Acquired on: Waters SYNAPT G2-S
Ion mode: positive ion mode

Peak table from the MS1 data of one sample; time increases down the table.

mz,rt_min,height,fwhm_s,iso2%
835.222,7.76,6.3e2,10,-
909.252,7.76,4.6e2,3,-
550.620,7.76,4.5e2,4,-
241.270,7.76,4.4e2,1,-
980.267,7.77,7.5e2,4,-
686.187,7.77,6.4e2,2,-
1055.277,7.80,5.7e2,5,-
280.092,7.80,5.1e2,18,-
982.270,7.80,4.5e2,3,-
140.001,7.81,4.6e2,2,-
112.894,7.82,6.9e2,3,-
1057.270,7.82,5.3e2,4,-
375.092,7.82,4.8e2,5,-
906.230,7.83,4.9e2,3,-
268.295,7.84,5.3e2,9,-
752.223,7.85,4.8e2,12,-
834.231,7.86,7.0e2,4,-
466.221,7.86,4.4e2,9,-
242.280,7.87,5.0e2,4,-
876.195,7.87,5.7e2,2,-
1129.291,7.87,4.9e2,5,-
332.349,7.87,4.2e2,3,-
324.144,7.88,6.6e2,7,-
981.253,7.88,5.8e2,2,-
140.001,7.88,5.3e2,2,-
199.104,7.89,6.0e2,11,-
762.205,7.89,4.3e2,2,-
983.270,7.89,4.5e2,1,-
684.199,7.89,7.0e2,2,-
180.100,7.91,4.8e2,3,-
302.100,7.92,8.2e2,13,-
751.226,7.92,8.1e2,3,-
554.285,7.92,4.6e2,16,-
909.242,7.92,7.6e2,8,-
1058.276,7.92,4.4e2,4,-
876.208,7.95,5.1e2,4,-
359.121,7.96,4.2e2,4,-
414.161,7.97,6.1e2,10,-
111.090,7.99,8.4e2,2,-
479.207,7.99,4.3e2,5,-
983.258,8.00,6.1e2,8,-
169.095,8.00,5.2e2,3,-
432.171,8.00,4.1e2,11,-
415.147,8.03,4.5e2,10,-
1055.289,8.03,6.0e2,2,-
256.961,8.04,4.6e2,2,-
1056.275,8.04,6.3e2,11,-
761.206,8.04,5.6e2,9,-
395.184,8.05,5.9e2,3,-
751.217,8.05,8.2e2,6,-
214.249,8.05,6.6e2,8,-
140.000,8.06,6.7e2,13,-
1055.277,8.06,6.7e2,11,-
324.143,8.07,5.8e2,6,-
195.118,8.09,8.2e2,16,-
326.372,8.10,5.9e2,7,-
908.251,8.10,8.5e2,1,45
417.164,8.10,5.0e2,6,-
554.281,8.10,4.8e2,5,-
1128.296,8.10,4.5e2,5,-
444.172,8.10,4.2e2,1,-
982.272,8.11,5.0e2,2,-
124.022,8.11,4.6e2,2,-
270.138,8.11,4.2e2,2,-
324.147,8.12,5.6e2,2,-
346.305,8.12,5.4e2,6,-
488.197,8.13,5.4e2,12,-
391.145,8.13,5.4e2,3,-
1056.290,8.15,5.6e2,4,-
1129.295,8.15,4.3e2,8,-
109.075,8.20,5.9e2,1,-
150.100,8.20,4.7e2,4,-
170.975,8.20,4.2e2,3,-
351.150,8.20,6.5e2,10,-
188.145,8.21,5.1e2,3,-
685.192,8.21,5.3e2,2,-
433.174,8.22,4.2e2,3,-
139.048,8.23,6.5e2,9,-
242.279,8.24,4.6e2,9,-
155.086,8.25,4.1e2,2,-
180.101,8.25,5.5e2,2,-
156.959,8.25,5.2e2,3,-
422.182,8.25,4.6e2,3,-
159.045,8.25,4.6e2,3,-
909.249,8.25,4.4e2,2,-
414.162,8.27,7.0e2,19,-
982.271,8.27,5.7e2,4,-
170.973,8.27,4.5e2,2,-
752.220,8.27,4.2e2,3,-
375.088,8.28,6.4e2,3,-
422.187,8.28,5.4e2,20,-
1057.284,8.28,5.2e2,3,-
910.235,8.29,4.2e2,7,-
685.190,8.30,5.4e2,4,-
375.092,8.30,8.6e2,10,-
981.273,8.31,6.3e2,5,-
1130.290,8.31,5.0e2,9,-
320.111,8.31,5.0e2,14,-
761.209,8.31,7.0e2,4,-
409.175,8.31,5.0e2,2,-
